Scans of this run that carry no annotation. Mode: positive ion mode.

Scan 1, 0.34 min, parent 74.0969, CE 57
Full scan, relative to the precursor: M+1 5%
mz <- c(74.0969, 66.9753, 64.3497, 72.5949, 51.5095, 52.9591)
rel_int <- c(999, 31, 29, 27, 22, 22)

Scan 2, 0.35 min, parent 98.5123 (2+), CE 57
mz <- c(56.9428, 72.9377, 55.9349, 87.0044, 113.9638, 90.9480, 57.9354, 131.9742, 57.9431, 191.1611)
rel_int <- c(999, 973, 293, 255, 214, 203, 132, 125, 60, 55)

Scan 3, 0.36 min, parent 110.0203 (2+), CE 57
mz <- c(87.0045, 113.9639, 131.9742, 96.0097, 72.9376, 90.9481, 98.5126, 77.9994, 100.0256, 179.4861)
rel_int <- c(999, 379, 248, 200, 105, 85, 82, 73, 64, 62)

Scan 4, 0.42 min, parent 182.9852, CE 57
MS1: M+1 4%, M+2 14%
mz <- c(113.9640, 56.9428, 72.9377, 131.9745, 159.9693, 141.9588, 90.9481, 55.9350, 123.0807, 95.0862)
rel_int <- c(999, 793, 508, 507, 337, 189, 182, 151, 119, 46)

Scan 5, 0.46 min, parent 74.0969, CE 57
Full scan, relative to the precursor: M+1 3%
mz <- c(74.0970, 56.0500, 57.0705)
rel_int <- c(999, 10, 7)

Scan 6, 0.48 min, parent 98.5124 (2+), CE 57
mz <- c(72.9377, 56.9428, 90.9480, 55.9349, 87.0044, 113.9644, 57.9355, 108.9591, 131.9745, 70.0657)
rel_int <- c(999, 959, 470, 363, 324, 216, 111, 106, 100, 96)

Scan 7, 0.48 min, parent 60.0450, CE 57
mz <- c(60.0450, 60.0813)
rel_int <- c(999, 12)

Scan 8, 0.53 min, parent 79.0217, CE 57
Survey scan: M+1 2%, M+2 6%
mz <- c(63.9983, 79.0217, 61.0112, 62.0190, 62.9905)
rel_int <- c(999, 961, 225, 71, 40)

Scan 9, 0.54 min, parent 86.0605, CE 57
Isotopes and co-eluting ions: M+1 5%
mz <- c(86.0605, 69.0341, 68.0500, 69.0704)
rel_int <- c(999, 78, 10, 8)

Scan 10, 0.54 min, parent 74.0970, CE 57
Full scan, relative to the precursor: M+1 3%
mz <- c(74.0970, 56.0500, 57.0705)
rel_int <- c(999, 13, 9)

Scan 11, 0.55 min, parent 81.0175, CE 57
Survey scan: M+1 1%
mz <- c(81.0175, 65.9941, 63.0070, 64.0149, 64.9863)
rel_int <- c(999, 992, 244, 75, 40)

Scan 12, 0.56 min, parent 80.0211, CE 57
mz <- c(80.0250, 63.9983, 65.0017, 64.9977, 62.0146, 80.0211, 62.0107, 63.0224, 63.0185, 62.9905)
rel_int <- c(999, 634, 524, 426, 273, 243, 100, 85, 29, 22)

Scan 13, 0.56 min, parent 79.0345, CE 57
mz <- c(63.9983, 61.0112, 62.0190, 62.9905)
rel_int <- c(999, 233, 68, 37)

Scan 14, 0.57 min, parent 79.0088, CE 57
mz <- c(63.9983, 61.0112, 62.0191, 62.9905)
rel_int <- c(999, 220, 73, 40)

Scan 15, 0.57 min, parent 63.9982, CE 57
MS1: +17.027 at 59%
mz <- c(63.9983, 59.9670, 60.0854)
rel_int <- c(999, 101, 10)

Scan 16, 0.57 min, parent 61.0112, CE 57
mz <- c(61.0113, 59.9671)
rel_int <- c(999, 41)

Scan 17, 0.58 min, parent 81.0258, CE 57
mz <- c(65.9941, 63.0070, 64.0148, 64.9863)
rel_int <- c(999, 239, 67, 40)

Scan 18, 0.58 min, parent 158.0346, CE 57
mz <- c(79.0217, 80.0250, 63.9983, 80.0209, 65.0017, 64.9976, 95.0495, 62.0145, 61.0112, 140.0530)
rel_int <- c(999, 654, 312, 158, 79, 67, 44, 44, 41, 35)

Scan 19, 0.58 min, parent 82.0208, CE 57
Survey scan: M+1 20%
mz <- c(82.0208, 65.9941, 66.9974, 64.0104, 65.0182, 64.9863, 62.0146)
rel_int <- c(999, 578, 472, 245, 72, 20, 12)

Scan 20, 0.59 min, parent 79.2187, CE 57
mz <- c(63.9983, 61.0113, 62.0191, 62.9905)
rel_int <- c(999, 217, 72, 40)

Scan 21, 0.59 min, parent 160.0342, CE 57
mz <- c(81.0175, 79.0218, 82.0208, 80.0252, 86.0605, 65.9941, 63.9983, 80.0209, 66.9974, 65.0017)
rel_int <- c(999, 774, 753, 739, 424, 289, 240, 193, 93, 75)

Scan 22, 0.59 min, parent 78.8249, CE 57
mz <- c(63.9983, 61.0112, 62.0191, 62.9905)
rel_int <- c(999, 227, 73, 37)

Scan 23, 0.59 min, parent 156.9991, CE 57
mz <- c(79.0217, 63.9983, 61.0112)
rel_int <- c(999, 230, 56)

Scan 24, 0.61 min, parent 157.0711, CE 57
mz <- c(79.0217, 63.9983, 61.0112)
rel_int <- c(999, 214, 56)

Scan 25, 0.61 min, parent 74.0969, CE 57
mz <- c(74.0969, 56.0499, 57.0704)
rel_int <- c(999, 10, 9)

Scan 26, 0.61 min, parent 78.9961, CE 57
mz <- c(63.9983, 61.0112, 62.0190, 62.9905)
rel_int <- c(999, 225, 71, 39)

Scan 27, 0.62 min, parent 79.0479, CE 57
mz <- c(63.9983, 61.0112, 62.0190, 62.9905)
rel_int <- c(999, 221, 69, 39)

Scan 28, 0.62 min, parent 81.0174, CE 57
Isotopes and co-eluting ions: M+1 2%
mz <- c(65.9941, 81.0175, 63.0070, 64.0148, 64.9863)
rel_int <- c(999, 926, 247, 77, 44)

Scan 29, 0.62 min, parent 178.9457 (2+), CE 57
mz <- c(150.9511, 134.9562, 152.9668, 79.0217, 168.9617, 72.9376, 55.9350, 56.9428, 61.0112, 90.9481)
rel_int <- c(999, 720, 658, 620, 482, 382, 271, 250, 226, 219)

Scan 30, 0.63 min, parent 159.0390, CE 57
mz <- c(79.0217, 81.0175, 65.9940, 63.9983, 61.0112, 63.0070)
rel_int <- c(999, 959, 208, 192, 55, 53)

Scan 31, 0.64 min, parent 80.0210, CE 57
mz <- c(80.0250, 63.9983, 65.0016, 64.9977, 62.0145, 80.0209, 62.0106, 63.0224, 63.0184, 62.9905)
rel_int <- c(999, 668, 591, 454, 286, 246, 108, 84, 35, 26)

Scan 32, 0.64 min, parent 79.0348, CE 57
mz <- c(63.9983, 61.0112, 62.0191, 62.9905)
rel_int <- c(999, 233, 71, 38)

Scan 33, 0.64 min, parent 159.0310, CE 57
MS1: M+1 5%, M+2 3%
mz <- c(79.0217, 81.0175, 65.9941, 63.9983, 61.0112, 63.0069)
rel_int <- c(999, 925, 230, 216, 56, 35)

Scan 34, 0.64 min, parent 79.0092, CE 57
mz <- c(63.9983, 61.0112, 62.0190, 62.9905)
rel_int <- c(999, 239, 76, 41)

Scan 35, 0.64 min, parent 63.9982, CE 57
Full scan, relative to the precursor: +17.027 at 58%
mz <- c(63.9983, 59.9670, 51.0665, 52.6480, 56.8520)
rel_int <- c(999, 67, 16, 16, 15)

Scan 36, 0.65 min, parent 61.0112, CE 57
mz <- c(61.0112, 51.1108)
rel_int <- c(999, 12)

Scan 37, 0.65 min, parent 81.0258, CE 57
mz <- c(65.9941, 63.0070, 64.0148, 64.9863)
rel_int <- c(999, 245, 71, 36)

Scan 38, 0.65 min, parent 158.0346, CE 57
mz <- c(79.0217, 80.0251, 63.9983, 80.0209, 95.0494, 65.0017, 61.0113, 64.9977, 98.0968, 62.0145)
rel_int <- c(999, 622, 257, 153, 96, 63, 55, 51, 49, 44)

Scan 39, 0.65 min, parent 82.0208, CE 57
mz <- c(82.0208, 65.9941, 66.9974, 64.0103, 65.0182, 64.9863)
rel_int <- c(999, 573, 500, 241, 69, 19)

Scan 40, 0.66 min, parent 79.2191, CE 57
mz <- c(63.9983, 61.0112, 62.0190, 62.9905)
rel_int <- c(999, 226, 75, 32)

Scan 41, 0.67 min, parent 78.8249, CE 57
mz <- c(63.9983, 61.0112, 62.0190, 62.9905)
rel_int <- c(999, 232, 68, 40)

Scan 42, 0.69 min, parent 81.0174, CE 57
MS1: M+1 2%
mz <- c(65.9941, 81.0175, 63.0070, 64.0149, 64.9863)
rel_int <- c(999, 950, 241, 70, 34)

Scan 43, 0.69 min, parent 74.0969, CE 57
mz <- c(74.0969, 56.0500, 57.0705)
rel_int <- c(999, 12, 6)

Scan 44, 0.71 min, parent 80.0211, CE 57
mz <- c(63.9983, 65.0017, 64.9977, 62.0146, 80.0209, 62.0106, 63.0224, 63.0185, 62.9905)
rel_int <- c(999, 836, 673, 443, 431, 158, 121, 47, 36)

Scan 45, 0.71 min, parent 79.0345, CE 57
mz <- c(63.9983, 61.0112, 62.0190, 62.9905)
rel_int <- c(999, 233, 70, 36)

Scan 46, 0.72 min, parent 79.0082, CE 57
mz <- c(63.9983, 61.0112, 62.0191, 62.9905)
rel_int <- c(999, 233, 61, 39)

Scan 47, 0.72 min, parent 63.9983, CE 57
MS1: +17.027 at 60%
mz <- c(63.9983, 59.9671, 55.1285)
rel_int <- c(999, 95, 18)

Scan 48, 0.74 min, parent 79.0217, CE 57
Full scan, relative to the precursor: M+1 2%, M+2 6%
mz <- c(63.9983, 79.0217, 61.0112, 62.0190, 62.9905)
rel_int <- c(999, 872, 232, 77, 37)

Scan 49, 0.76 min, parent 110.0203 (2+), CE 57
mz <- c(100.0809, 87.0046, 58.0706, 113.9640, 96.0097, 82.0656, 82.0705, 131.9747, 72.9375, 67.0421)
rel_int <- c(999, 653, 493, 213, 190, 169, 128, 126, 97, 83)

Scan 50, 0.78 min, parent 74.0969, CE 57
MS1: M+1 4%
mz <- c(74.0970, 56.0501, 57.0704)
rel_int <- c(999, 12, 11)

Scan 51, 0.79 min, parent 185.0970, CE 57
mz <- c(110.0652, 116.9722, 117.9800, 100.0809, 57.9354, 110.0762, 58.9433, 58.0705, 132.9669, 161.9698)
rel_int <- c(999, 239, 202, 195, 132, 130, 74, 73, 72, 72)

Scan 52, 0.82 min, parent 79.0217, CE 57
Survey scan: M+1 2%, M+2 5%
mz <- c(63.9983, 79.0217, 61.0112, 62.0191, 62.9905)
rel_int <- c(999, 901, 231, 76, 39)

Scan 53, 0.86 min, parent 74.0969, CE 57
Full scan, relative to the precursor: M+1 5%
mz <- c(74.0969, 57.0705, 56.0500)
rel_int <- c(999, 15, 11)

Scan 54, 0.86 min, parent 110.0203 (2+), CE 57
mz <- c(87.0044, 113.9642, 100.0810, 131.9745, 96.0099, 72.9375, 179.4287, 67.5058, 166.5137, 58.0706)
rel_int <- c(999, 355, 347, 232, 146, 116, 113, 110, 108, 108)

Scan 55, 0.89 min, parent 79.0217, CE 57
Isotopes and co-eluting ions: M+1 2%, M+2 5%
mz <- c(63.9983, 79.0217, 61.0112, 62.0190, 62.9905)
rel_int <- c(999, 888, 231, 73, 38)

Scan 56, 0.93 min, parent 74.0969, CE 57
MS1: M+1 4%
mz <- c(74.0970, 57.0705, 56.0501)
rel_int <- c(999, 14, 11)

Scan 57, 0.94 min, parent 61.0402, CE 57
mz <- c(61.0402, 61.0113)
rel_int <- c(999, 29)

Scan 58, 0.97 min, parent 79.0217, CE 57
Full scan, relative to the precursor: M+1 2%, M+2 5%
mz <- c(63.9983, 79.0217, 61.0112, 62.0190, 62.9905)
rel_int <- c(999, 919, 243, 77, 38)

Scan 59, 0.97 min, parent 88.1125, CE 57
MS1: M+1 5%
mz <- c(88.1125, 70.0656, 60.0813, 77.0507)
rel_int <- c(999, 83, 25, 22)

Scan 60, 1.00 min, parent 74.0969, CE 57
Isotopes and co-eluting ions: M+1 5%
mz <- c(74.0969, 57.0706, 56.0501)
rel_int <- c(999, 19, 10)

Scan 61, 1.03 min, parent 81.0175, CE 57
mz <- c(65.9941, 81.0175, 63.0070, 64.0149, 64.9862)
rel_int <- c(999, 977, 249, 63, 39)

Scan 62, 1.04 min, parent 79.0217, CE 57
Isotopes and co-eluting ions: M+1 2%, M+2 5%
mz <- c(63.9983, 79.0217, 61.0113, 62.0190, 62.9905)
rel_int <- c(999, 983, 229, 65, 33)

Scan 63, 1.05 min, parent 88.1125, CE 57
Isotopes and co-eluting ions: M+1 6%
mz <- c(88.1125, 70.0658, 60.0812, 58.9733, 56.0504)
rel_int <- c(999, 63, 44, 29, 22)

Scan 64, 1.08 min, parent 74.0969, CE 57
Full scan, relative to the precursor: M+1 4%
mz <- c(74.0970, 56.0500, 57.0704, 57.0340)
rel_int <- c(999, 13, 9, 6)

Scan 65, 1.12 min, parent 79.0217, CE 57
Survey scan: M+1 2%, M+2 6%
mz <- c(63.9983, 79.0217, 61.0113, 62.0191, 62.9905)
rel_int <- c(999, 936, 234, 74, 41)

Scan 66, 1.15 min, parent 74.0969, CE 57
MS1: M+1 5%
mz <- c(74.0970, 57.0705, 56.0501)
rel_int <- c(999, 14, 12)

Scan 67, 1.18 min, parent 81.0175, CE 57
mz <- c(65.9941, 81.0175, 63.0070, 64.0149, 64.9863)
rel_int <- c(999, 922, 231, 64, 37)

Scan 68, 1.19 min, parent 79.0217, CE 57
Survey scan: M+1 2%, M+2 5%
mz <- c(63.9983, 79.0217, 61.0113, 62.0191, 62.9905)
rel_int <- c(999, 895, 222, 72, 37)

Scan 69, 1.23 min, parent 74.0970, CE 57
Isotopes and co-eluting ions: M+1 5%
mz <- c(74.0970, 57.0704, 56.0501)
rel_int <- c(999, 14, 12)

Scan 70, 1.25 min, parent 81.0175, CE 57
mz <- c(65.9941, 81.0175, 63.0070, 64.0149, 64.9862)
rel_int <- c(999, 980, 257, 69, 36)

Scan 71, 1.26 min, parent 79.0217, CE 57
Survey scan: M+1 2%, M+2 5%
mz <- c(63.9983, 79.0217, 61.0112, 62.0190, 62.9904)
rel_int <- c(999, 945, 235, 71, 34)

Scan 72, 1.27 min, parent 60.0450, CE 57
mz <- c(60.0450, 57.9579)
rel_int <- c(999, 6)

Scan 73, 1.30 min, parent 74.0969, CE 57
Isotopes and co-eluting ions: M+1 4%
mz <- c(74.0970, 57.0705, 56.0501)
rel_int <- c(999, 16, 12)

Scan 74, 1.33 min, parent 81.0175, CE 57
mz <- c(65.9941, 81.0175, 63.0070, 64.0149, 64.9861)
rel_int <- c(999, 956, 245, 64, 39)

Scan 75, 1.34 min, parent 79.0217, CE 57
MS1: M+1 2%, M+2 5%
mz <- c(63.9983, 79.0217, 61.0113, 62.0191, 62.9905)
rel_int <- c(999, 909, 226, 70, 37)

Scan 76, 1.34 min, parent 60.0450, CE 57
mz <- c(60.0450, 60.0814)
rel_int <- c(999, 39)

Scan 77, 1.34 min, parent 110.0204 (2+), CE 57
mz <- c(87.0046, 131.9745, 113.9640, 96.0097, 54.0347, 81.6946, 111.5477, 129.7884, 199.0843, 76.1809)
rel_int <- c(999, 597, 484, 405, 364, 336, 323, 299, 297, 286)

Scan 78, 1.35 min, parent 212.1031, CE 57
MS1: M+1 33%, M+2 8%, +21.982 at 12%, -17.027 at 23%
mz <- c(125.0712, 195.0767, 70.0657, 153.0659, 212.1038, 98.0604, 95.0496, 152.0710, 134.0605, 97.0289)
rel_int <- c(999, 907, 668, 218, 111, 67, 47, 42, 35, 29)

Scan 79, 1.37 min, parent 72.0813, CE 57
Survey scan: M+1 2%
mz <- c(55.0548, 72.0813, 57.0579, 56.0501, 53.0392)
rel_int <- c(999, 809, 469, 131, 43)

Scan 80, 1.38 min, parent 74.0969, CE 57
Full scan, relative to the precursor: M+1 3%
mz <- c(74.0970, 57.0705, 56.0501, 57.0343)
rel_int <- c(999, 19, 16, 5)

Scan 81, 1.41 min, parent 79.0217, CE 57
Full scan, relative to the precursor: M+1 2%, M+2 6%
mz <- c(63.9983, 79.0217, 61.0112, 62.0191, 62.9905)
rel_int <- c(999, 916, 240, 80, 38)

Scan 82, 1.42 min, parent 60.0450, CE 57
mz <- c(60.0450, 60.0814)
rel_int <- c(999, 29)

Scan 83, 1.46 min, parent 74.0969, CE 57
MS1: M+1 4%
mz <- c(74.0969, 58.0657, 59.0735, 57.0704, 56.0500)
rel_int <- c(999, 66, 41, 21, 15)

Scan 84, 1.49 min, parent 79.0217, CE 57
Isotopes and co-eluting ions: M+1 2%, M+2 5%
mz <- c(63.9983, 79.0217, 61.0112, 62.0191, 62.9905)
rel_int <- c(999, 898, 228, 79, 35)

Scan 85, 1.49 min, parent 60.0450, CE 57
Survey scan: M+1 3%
mz <- c(60.0450, 60.0813)
rel_int <- c(999, 38)

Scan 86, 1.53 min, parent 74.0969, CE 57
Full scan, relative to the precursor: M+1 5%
mz <- c(74.0969, 58.0657, 59.0735, 57.0704, 56.0501)
rel_int <- c(999, 24, 18, 17, 10)

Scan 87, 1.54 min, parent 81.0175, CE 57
mz <- c(65.9941, 81.0175, 63.0070, 64.0149, 64.9863)
rel_int <- c(999, 987, 231, 76, 40)

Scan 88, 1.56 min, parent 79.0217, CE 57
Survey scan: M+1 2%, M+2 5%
mz <- c(63.9983, 79.0217, 61.0113, 62.0191, 62.9906)
rel_int <- c(999, 932, 231, 72, 35)

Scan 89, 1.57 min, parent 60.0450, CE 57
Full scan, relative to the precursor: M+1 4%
mz <- c(60.0450, 60.0814)
rel_int <- c(999, 24)

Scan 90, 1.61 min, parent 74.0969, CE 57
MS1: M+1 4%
mz <- c(74.0969, 57.0705, 56.0501, 57.0341)
rel_int <- c(999, 13, 11, 5)

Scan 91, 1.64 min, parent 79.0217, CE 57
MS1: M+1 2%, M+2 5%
mz <- c(63.9983, 79.0217, 61.0112, 62.0190, 62.9905)
rel_int <- c(999, 926, 229, 67, 35)

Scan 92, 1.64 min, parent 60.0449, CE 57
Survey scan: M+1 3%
mz <- c(60.0450, 60.0813)
rel_int <- c(999, 28)

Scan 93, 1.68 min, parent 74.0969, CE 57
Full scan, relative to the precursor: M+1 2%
mz <- c(74.0969, 57.0705, 56.0500, 57.0340)
rel_int <- c(999, 116, 12, 5)

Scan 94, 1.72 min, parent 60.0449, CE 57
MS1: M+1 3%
mz <- c(60.0450, 60.0814)
rel_int <- c(999, 254)

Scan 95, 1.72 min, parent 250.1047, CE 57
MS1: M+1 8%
mz <- c(114.0665, 207.9916, 86.0717)
rel_int <- c(999, 49, 27)

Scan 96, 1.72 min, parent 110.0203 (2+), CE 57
mz <- c(87.0045, 131.9748, 113.9640, 96.0098, 82.0657, 219.7894, 60.7363, 120.1292, 53.8375, 99.6954)
rel_int <- c(999, 399, 360, 287, 221, 157, 135, 128, 128, 127)

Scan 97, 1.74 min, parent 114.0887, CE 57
mz <- c(86.0717, 72.0450, 104.0822, 65.0062)
rel_int <- c(999, 209, 157, 49)

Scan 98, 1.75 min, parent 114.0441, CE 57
mz <- c(86.0717, 104.0821, 72.0449)
rel_int <- c(999, 176, 157)

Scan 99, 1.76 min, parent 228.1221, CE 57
mz <- c(114.0664, 115.0703, 86.0716)
rel_int <- c(999, 722, 25)

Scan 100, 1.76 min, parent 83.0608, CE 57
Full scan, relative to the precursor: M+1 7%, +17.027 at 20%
mz <- c(83.0608, 56.0501, 55.0549)
rel_int <- c(999, 91, 19)

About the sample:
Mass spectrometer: Thermo Q Exactive HF hybrid Orbitrap
Run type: pooled QC
Sample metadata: factor: Pool; chromatography: HILIC; ACQUITY UPLC BEH Amide (150 x 2.1mm,1.7um); sample source: bacterial growth media; material: Media
Project: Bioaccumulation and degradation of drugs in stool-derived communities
